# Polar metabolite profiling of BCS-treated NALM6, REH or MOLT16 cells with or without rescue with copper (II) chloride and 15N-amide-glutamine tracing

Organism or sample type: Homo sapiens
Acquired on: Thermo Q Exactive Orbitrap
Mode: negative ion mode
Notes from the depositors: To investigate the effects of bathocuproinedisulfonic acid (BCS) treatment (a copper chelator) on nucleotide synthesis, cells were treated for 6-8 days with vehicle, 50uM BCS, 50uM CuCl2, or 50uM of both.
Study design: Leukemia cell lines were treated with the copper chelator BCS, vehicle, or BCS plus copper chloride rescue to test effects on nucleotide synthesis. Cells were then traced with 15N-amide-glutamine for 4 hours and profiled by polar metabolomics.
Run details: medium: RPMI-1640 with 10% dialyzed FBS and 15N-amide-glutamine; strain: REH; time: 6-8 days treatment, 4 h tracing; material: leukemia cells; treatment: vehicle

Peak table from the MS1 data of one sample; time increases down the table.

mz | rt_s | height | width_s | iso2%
302.015 | 338 | 8.1e5 | 9 | -
259.960 | 340 | 1.1e6 | 6 | -
395.023 | 340 | 1.1e6 | 6 | -
306.845 | 340 | 8.3e5 | 10 | -
258.025 | 341 | 1.7e6 | 4 | -
108.005 | 341 | 1.6e6 | 6 | -
198.016 | 343 | 1.8e6 | 47 | -
257.944 | 343 | 9.9e5 | 6 | -
167.990 | 343 | 9.4e5 | 9 | -
307.004 | 344 | 1.6e6 | 3 | -
292.966 | 345 | 5.7e5 | 4 | -
255.234 | 346 | 9.8e5 | 10 | -
154.995 | 346 | 6.2e5 | 6 | -
245.972 | 347 | 2.1e6 | 5 | -
594.980 | 347 | 1.5e6 | 9 | -
812.921 | 347 | 1.5e6 | 6 | -
140.992 | 347 | 1.4e6 | 6 | -
151.995 | 347 | 1.2e6 | 6 | -
197.007 | 347 | 9.4e5 | 6 | -
257.938 | 347 | 7.4e5 | 6 | -
247.978 | 347 | 6.3e5 | 9 | -
228.009 | 347 | 6.1e5 | 4 | -
88.107 | 347 | 5.9e5 | 6 | -
260.095 | 347 | 4.9e5 | 6 | -
307.004 | 348 | 1.7e6 | 4 | -
379.979 | 348 | 1.2e6 | 10 | -
394.916 | 348 | 4.8e5 | 6 | -
178.993 | 348 | 2.4e6 | 31 | -
197.482 | 348 | 1.7e6 | 6 | -
307.128 | 348 | 6.3e5 | 3 | -
259.094 | 348 | 4.4e5 | 3 | -
283.265 | 348 | 3.7e5 | 12 | -
257.870 | 350 | 2.5e6 | 6 | -
258.012 | 350 | 6.5e5 | 15 | -
175.983 | 350 | 6.5e5 | 10 | -
257.934 | 350 | 4.5e5 | 6 | -
236.969 | 350 | 3.6e5 | 9 | -
123.011 | 351 | 7.0e5 | 13 | -
139.995 | 353 | 2.1e6 | 9 | -
122.026 | 353 | 1.3e6 | 7 | -
259.971 | 353 | 1.1e6 | 16 | -
378.970 | 353 | 7.1e5 | 19 | -
365.975 | 353 | 5.8e5 | 15 | -
123.017 | 354 | 1.9e6 | 33 | -
154.016 | 354 | 1.0e6 | 6 | -
257.938 | 354 | 7.3e5 | 4 | -
382.966 | 354 | 6.8e5 | 5 | -
96.960 | 354 | 6.4e5 | 6 | -
228.008 | 354 | 5.3e5 | 9 | -
380.986 | 356 | 2.1e6 | 38 | -
492.933 | 356 | 1.8e6 | 2 | -
641.945 | 356 | 1.7e6 | 7 | -
261.974 | 356 | 1.7e6 | 3 | -
416.948 | 356 | 1.5e6 | 3 | -
262.989 | 356 | 1.3e6 | 3 | -
307.004 | 356 | 1.3e6 | 10 | -
428.933 | 356 | 1.2e6 | 7 | -
87.996 | 356 | 1.1e6 | 6 | -
212.019 | 356 | 1.0e6 | 7 | -
257.956 | 356 | 9.1e5 | 3 | -
277.944 | 356 | 6.4e5 | 6 | -
156.003 | 356 | 5.6e5 | 9 | -
243.991 | 356 | 5.4e5 | 13 | -
231.996 | 356 | 4.6e5 | 6 | -
395.038 | 357 | 4.0e5 | 11 | -
106.997 | 357 | 1.8e6 | 10 | -
126.988 | 357 | 1.0e6 | 12 | -
126.970 | 357 | 8.6e5 | 12 | -
338.958 | 357 | 7.1e5 | 7 | -
228.952 | 357 | 6.7e5 | 13 | -
260.094 | 357 | 3.5e5 | 7 | -
148.996 | 359 | 1.6e6 | 13 | -
165.998 | 359 | 9.9e5 | 19 | -
198.987 | 359 | 6.2e5 | 12 | -
247.978 | 359 | 4.4e5 | 13 | -
141.987 | 360 | 6.1e5 | 10 | -
242.177 | 360 | 5.3e5 | 3 | -
259.964 | 360 | 4.5e5 | 7 | -
258.873 | 360 | 3.4e5 | 3 | -
293.177 | 360 | 3.3e5 | 6 | -
258.190 | 361 | 1.5e5 | 6 | -
274.001 | 362 | 1.3e6 | 10 | -
122.026 | 362 | 8.6e5 | 6 | -
233.987 | 362 | 4.2e5 | 6 | -
307.127 | 362 | 3.9e5 | 4 | -
277.983 | 362 | 3.1e5 | 4 | -
283.265 | 363 | 3.7e5 | 10 | -
306.968 | 363 | 1.0e6 | 9 | -
394.756 | 364 | 2.0e6 | 5 | -
307.004 | 364 | 1.0e6 | 15 | -
427.941 | 364 | 9.8e5 | 7 | -
395.015 | 364 | 8.1e5 | 9 | -
307.009 | 364 | 3.8e5 | 6 | -
246.024 | 364 | 1.6e5 | 6 | -
261.975 | 364 | 1.3e6 | 4 | -
228.997 | 364 | 6.8e5 | 5 | -
108.005 | 364 | 6.0e5 | 16 | -
257.951 | 364 | 5.6e5 | 6 | -
395.031 | 364 | 4.8e5 | 7 | -
292.965 | 364 | 3.2e5 | 6 | -
197.482 | 366 | 1.2e6 | 17 | -
257.960 | 366 | 9.3e5 | 5 | -
243.985 | 366 | 4.2e5 | 16 | -
207.983 | 367 | 5.7e5 | 10 | -
127.005 | 367 | 5.7e5 | 29 | -
336.020 | 367 | 4.3e5 | 38 | -
302.014 | 367 | 3.2e5 | 4 | -
307.126 | 367 | 2.2e5 | 6 | -
395.008 | 368 | 1.1e6 | 4 | -
261.225 | 368 | 2.0e5 | 9 | -
145.016 | 369 | 1.5e6 | 12 | -
321.985 | 369 | 1.2e6 | 3 | -
410.960 | 369 | 9.6e5 | 3 | -
257.956 | 369 | 4.9e5 | 10 | -
257.940 | 369 | 4.7e5 | 6 | -
246.986 | 369 | 2.3e5 | 9 | -
594.979 | 370 | 1.9e6 | 4 | -
394.759 | 370 | 1.5e6 | 9 | -
409.044 | 370 | 1.5e6 | 7 | -
390.039 | 370 | 1.3e6 | 9 | -
395.179 | 370 | 1.0e6 | 11 | -
294.994 | 370 | 3.2e5 | 7 | -
408.047 | 370 | 3.2e5 | 6 | -
306.845 | 370 | 2.8e5 | 6 | -
367.007 | 370 | 1.8e6 | 26 | -
102.020 | 370 | 1.3e6 | 23 | -
83.014 | 370 | 9.7e5 | 23 | -
200.999 | 370 | 7.1e5 | 19 | -
199.992 | 370 | 6.0e5 | 9 | -
168.014 | 370 | 5.8e5 | 26 | -
154.059 | 370 | 5.5e5 | 7 | -
228.952 | 370 | 5.0e5 | 10 | -
189.980 | 370 | 4.6e5 | 12 | -
246.006 | 370 | 4.2e5 | 9 | -
262.978 | 370 | 2.1e5 | 6 | -
153.994 | 372 | 2.0e6 | 7 | -
183.001 | 372 | 1.9e6 | 36 | -
91.030 | 372 | 1.8e6 | 4 | -
257.869 | 372 | 7.9e5 | 11 | -
164.019 | 372 | 7.2e5 | 15 | -
277.010 | 372 | 4.4e5 | 9 | -
259.964 | 372 | 4.3e5 | 6 | -
230.995 | 372 | 3.6e5 | 7 | -
165.994 | 372 | 3.2e5 | 6 | -
594.979 | 373 | 1.3e6 | 3 | -
390.038 | 373 | 9.9e5 | 3 | -
395.023 | 373 | 4.1e5 | 4 | -
153.994 | 373 | 1.9e6 | 7 | -
794.936 | 373 | 1.1e6 | 12 | -
245.016 | 373 | 1.1e6 | 4 | -
87.997 | 373 | 7.7e5 | 4 | -
152.986 | 373 | 7.4e5 | 7 | -
259.971 | 373 | 7.2e5 | 6 | -
152.986 | 373 | 7.1e5 | 7 | -
214.996 | 373 | 7.0e5 | 19 | -
153.990 | 373 | 6.3e5 | 16 | -
183.989 | 373 | 5.6e5 | 15 | -
217.021 | 373 | 5.4e5 | 7 | -
200.014 | 373 | 4.5e5 | 10 | -
228.008 | 373 | 4.5e5 | 7 | -
241.975 | 373 | 4.4e5 | 4 | -
196.042 | 373 | 3.7e5 | 7 | -
226.997 | 373 | 3.2e5 | 15 | -
138.944 | 373 | 2.9e5 | 12 | -
152.037 | 373 | 2.8e5 | 7 | -
316.040 | 373 | 2.8e5 | 3 | -
261.990 | 374 | 3.4e5 | 4 | -
258.091 | 375 | 1.2e6 | 13 | -
135.032 | 375 | 7.0e5 | 35 | -
201.022 | 375 | 5.1e5 | 10 | -
139.007 | 375 | 4.5e5 | 6 | -
74.025 | 375 | 3.7e5 | 16 | -
86.025 | 375 | 3.2e5 | 32 | -
263.973 | 375 | 2.7e5 | 9 | -
85.030 | 376 | 2.2e6 | 25 | -
87.009 | 376 | 1.0e6 | 42 | -
71.014 | 376 | 9.6e5 | 22 | -
101.025 | 376 | 7.8e5 | 47 | -
205.975 | 376 | 4.1e5 | 10 | -
203.084 | 376 | 3.4e5 | 7 | -
165.042 | 378 | 5.4e5 | 9 | -
246.024 | 378 | 2.2e5 | 6 | -
99.020 | 379 | 3.6e5 | 16 | -
96.960 | 379 | 3.4e5 | 6 | -
129.032 | 379 | 3.4e5 | 7 | -
381.990 | 379 | 3.3e5 | 8 | -
82.030 | 379 | 3.3e5 | 12 | -
337.014 | 379 | 3.1e5 | 15 | -
105.020 | 379 | 3.1e5 | 6 | -
208.987 | 379 | 2.8e5 | 9 | -
142.965 | 379 | 2.1e5 | 6 | -
153.032 | 379 | 1.6e5 | 6 | -
283.265 | 380 | 4.6e5 | 7 | -
373.022 | 380 | 3.4e5 | 8 | -
145.016 | 380 | 1.7e6 | 19 | -
106.997 | 380 | 8.1e5 | 10 | -
174.014 | 380 | 4.4e5 | 16 | -
166.016 | 380 | 4.0e5 | 7 | -
88.004 | 380 | 3.6e5 | 31 | -
368.010 | 380 | 3.0e5 | 6 | -
258.978 | 382 | 2.4e6 | 4 | -
394.763 | 382 | 9.2e5 | 2 | -
212.076 | 382 | 7.6e5 | 26 | -
306.968 | 382 | 7.5e5 | 7 | -
293.176 | 382 | 3.9e5 | 5 | -
157.125 | 382 | 3.8e5 | 23 | -
407.028 | 382 | 3.7e5 | 11 | -
258.012 | 382 | 3.5e5 | 8 | -
199.023 | 382 | 3.5e5 | 9 | -
124.989 | 382 | 3.5e5 | 6 | -
110.026 | 382 | 2.3e5 | 6 | -
409.044 | 383 | 2.3e6 | 4 | -
586.993 | 383 | 2.2e6 | 3 | -
394.931 | 383 | 1.7e6 | 11 | -
395.173 | 383 | 1.3e6 | 6 | -
245.016 | 383 | 1.3e6 | 8 | -
641.945 | 383 | 1.3e6 | 6 | -
277.944 | 383 | 8.9e5 | 3 | -
394.923 | 383 | 8.1e5 | 10 | -
379.979 | 383 | 5.3e5 | 8 | -
307.129 | 383 | 2.9e5 | 9 | -
151.982 | 383 | 2.0e6 | 17 | -
390.038 | 383 | 1.2e6 | 9 | -
416.948 | 383 | 1.2e6 | 4 | -
394.752 | 383 | 1.0e6 | 4 | -
347.026 | 383 | 9.9e5 | 17 | -
278.984 | 383 | 8.4e5 | 4 | -
307.004 | 383 | 8.3e5 | 6 | -
126.988 | 383 | 8.1e5 | 17 | -
130.024 | 383 | 8.1e5 | 23 | -
408.047 | 383 | 6.8e5 | 9 | -
492.933 | 383 | 6.1e5 | 3 | -
123.011 | 383 | 5.3e5 | 31 | -
338.958 | 383 | 4.9e5 | 7 | -
378.970 | 383 | 4.3e5 | 7 | -
206.991 | 383 | 4.0e5 | 13 | -
588.992 | 383 | 3.7e5 | 10 | -
139.007 | 383 | 3.5e5 | 9 | -
233.978 | 383 | 2.9e5 | 6 | -
257.938 | 383 | 2.6e5 | 7 | -
262.983 | 383 | 2.6e5 | 13 | -
241.975 | 383 | 2.4e5 | 8 | -
426.955 | 385 | 1.3e6 | 3 | -
154.016 | 385 | 1.1e6 | 44 | -
122.026 | 385 | 7.4e5 | 16 | -
321.985 | 385 | 6.3e5 | 6 | -
365.975 | 385 | 5.7e5 | 6 | -
382.967 | 385 | 5.6e5 | 8 | -
289.038 | 385 | 5.2e5 | 13 | -
244.008 | 385 | 3.9e5 | 6 | -
408.060 | 385 | 3.8e5 | 6 | -
383.047 | 385 | 3.5e5 | 6 | -
175.487 | 385 | 2.7e5 | 9 | -
137.037 | 386 | 3.3e5 | 21 | -
105.020 | 386 | 2.4e5 | 21 | -
243.985 | 386 | 1.9e5 | 21 | -
394.764 | 387 | 8.1e5 | 4 | -
395.053 | 387 | 3.2e5 | 6 | -
153.994 | 388 | 1.2e6 | 16 | -
175.026 | 388 | 4.6e5 | 16 | -
121.031 | 388 | 4.6e5 | 19 | -
165.042 | 388 | 3.6e5 | 10 | -
245.031 | 388 | 1.8e5 | 4 | -
812.921 | 389 | 1.7e6 | 9 | -
794.937 | 389 | 1.2e6 | 7 | -
306.971 | 389 | 6.8e5 | 9 | -
257.875 | 389 | 6.0e5 | 7 | -
152.987 | 389 | 5.6e5 | 6 | -
189.993 | 389 | 4.6e5 | 7 | -
129.032 | 389 | 3.3e5 | 19 | -
261.011 | 389 | 2.9e5 | 3 | -
205.975 | 389 | 2.8e5 | 7 | -
88.107 | 389 | 2.8e5 | 7 | -
154.983 | 389 | 2.7e5 | 7 | -
156.002 | 389 | 2.5e5 | 6 | -
349.015 | 389 | 2.2e5 | 12 | -
161.037 | 389 | 2.2e5 | 7 | -
183.989 | 389 | 2.1e5 | 7 | -
309.994 | 389 | 1.9e5 | 12 | -
353.008 | 389 | 1.6e5 | 7 | -
247.978 | 389 | 1.5e5 | 3 | -
410.960 | 391 | 7.7e5 | 6 | -
143.109 | 391 | 2.4e5 | 26 | -
164.019 | 391 | 2.4e5 | 13 | -
234.035 | 392 | 4.8e5 | 3 | -
383.047 | 392 | 4.5e5 | 9 | -
96.960 | 392 | 3.4e5 | 16 | -
394.931 | 393 | 2.4e6 | 8 | -
409.044 | 393 | 2.3e6 | 6 | -
390.038 | 393 | 1.5e6 | 8 | -
395.173 | 393 | 1.3e6 | 2 | -
245.972 | 393 | 1.2e6 | 6 | -
398.957 | 393 | 1.1e6 | 5 | -
395.008 | 393 | 1.1e6 | 6 | -
277.944 | 393 | 9.7e5 | 3 | -
555.021 | 393 | 9.0e5 | 6 | -
394.916 | 393 | 7.1e5 | 7 | -
584.977 | 393 | 6.4e5 | 6 | -
408.060 | 393 | 6.2e5 | 4 | -
270.043 | 393 | 5.2e5 | 8 | -
395.023 | 393 | 4.3e5 | 3 | -
408.047 | 393 | 4.2e5 | 7 | -
373.023 | 393 | 4.2e5 | 4 | -
316.040 | 393 | 2.9e5 | 4 | -
259.971 | 393 | 2.6e5 | 6 | -
472.944 | 393 | 2.2e5 | 10 | -
286.920 | 393 | 2.1e5 | 7 | -
390.050 | 393 | 2.0e5 | 4 | -
372.959 | 393 | 1.8e5 | 4 | -
321.002 | 393 | 1.6e5 | 4 | -
139.991 | 394 | 1.9e6 | 21 | -
594.979 | 394 | 1.7e6 | 6 | -
245.016 | 394 | 1.5e6 | 5 | -
416.948 | 394 | 1.3e6 | 8 | -
351.012 | 394 | 1.2e6 | 16 | -
306.967 | 394 | 5.7e5 | 4 | -
307.000 | 394 | 4.8e5 | 6 | -
165.998 | 394 | 3.3e5 | 15 | -
337.014 | 394 | 3.3e5 | 16 | -
115.005 | 394 | 3.2e5 | 6 | -
273.006 | 394 | 3.0e5 | 6 | -
123.988 | 394 | 2.6e5 | 10 | -
97.041 | 394 | 2.3e5 | 10 | -
199.992 | 394 | 1.8e5 | 6 | -
271.035 | 394 | 1.5e5 | 9 | -
257.872 | 395 | 4.8e5 | 13 | -
368.010 | 395 | 3.1e5 | 18 | -
197.482 | 395 | 4.5e5 | 7 | -
82.030 | 395 | 2.2e5 | 12 | -
138.972 | 395 | 1.9e5 | 6 | -
394.758 | 396 | 1.9e6 | 4 | -
321.986 | 396 | 1.5e6 | 3 | -
394.924 | 396 | 1.4e6 | 10 | -
587.996 | 396 | 1.1e6 | 7 | -
277.996 | 396 | 1.0e6 | 4 | -
278.984 | 396 | 9.1e5 | 7 | -
395.995 | 396 | 8.0e5 | 7 | -
392.039 | 396 | 7.4e5 | 7 | -
537.011 | 396 | 6.4e5 | 8 | -
246.024 | 396 | 5.3e5 | 6 | -
588.990 | 396 | 5.1e5 | 7 | -
595.982 | 396 | 5.0e5 | 15 | -
294.994 | 396 | 4.8e5 | 8 | -
593.982 | 396 | 4.6e5 | 10 | -
395.932 | 396 | 4.5e5 | 7 | -
306.842 | 396 | 3.1e5 | 5 | -
243.991 | 396 | 2.9e5 | 9 | -
612.990 | 396 | 1.7e5 | 7 | -
153.994 | 397 | 9.3e5 | 9 | -
98.025 | 397 | 3.5e5 | 18 | -
114.021 | 397 | 2.7e5 | 12 | -
175.487 | 397 | 2.2e5 | 7 | -
124.988 | 397 | 1.8e5 | 7 | -
277.990 | 398 | 1.1e6 | 8 | -
177.042 | 398 | 1.0e6 | 54 | -
152.986 | 398 | 6.6e5 | 4 | -
153.990 | 398 | 3.6e5 | 6 | -
257.960 | 398 | 3.4e5 | 2 | -
235.978 | 398 | 3.0e5 | 3 | -
139.987 | 398 | 3.0e5 | 12 | -
166.016 | 398 | 2.9e5 | 10 | -
258.008 | 398 | 2.9e5 | 4 | -
136.042 | 398 | 2.6e5 | 15 | -
366.971 | 398 | 2.4e5 | 7 | -
246.019 | 398 | 2.3e5 | 9 | -
244.008 | 398 | 2.2e5 | 5 | -
305.979 | 398 | 1.9e5 | 4 | -
246.986 | 398 | 1.8e5 | 2 | -
288.041 | 398 | 1.7e5 | 10 | -
241.975 | 398 | 1.6e5 | 3 | -
247.978 | 398 | 1.5e5 | 3 | -
277.944 | 401 | 1.1e6 | 3 | -
395.168 | 401 | 6.8e5 | 5 | -
306.967 | 401 | 5.2e5 | 4 | -
626.953 | 401 | 4.6e5 | 10 | -
395.031 | 401 | 4.2e5 | 6 | -
492.933 | 401 | 3.0e5 | 6 | -
365.975 | 401 | 1.7e5 | 3 | -
99.009 | 401 | 2.4e6 | 4 | -
113.001 | 401 | 1.7e5 | 7 | -
153.994 | 402 | 1.1e6 | 4 | -
110.026 | 402 | 3.1e5 | 19 | -
152.037 | 402 | 2.7e5 | 7 | -
201.003 | 402 | 2.6e5 | 7 | -
352.982 | 402 | 2.1e5 | 7 | -
262.983 | 402 | 2.1e5 | 14 | -
260.969 | 402 | 1.9e5 | 6 | -
138.971 | 402 | 1.9e5 | 6 | -
258.023 | 402 | 1.8e5 | 6 | -
199.992 | 402 | 1.8e5 | 6 | -
112.006 | 402 | 1.6e5 | 6 | -
183.014 | 402 | 1.6e5 | 6 | -
258.998 | 402 | 1.5e5 | 6 | -
201.022 | 402 | 1.5e5 | 6 | -
322.980 | 404 | 2.3e5 | 4 | -
272.003 | 405 | 2.0e6 | 7 | -
352.971 | 405 | 9.5e5 | 7 | -
138.003 | 407 | 2.5e6 | 7 | -
391.034 | 407 | 2.2e6 | 4 | -
812.922 | 407 | 2.2e6 | 6 | -
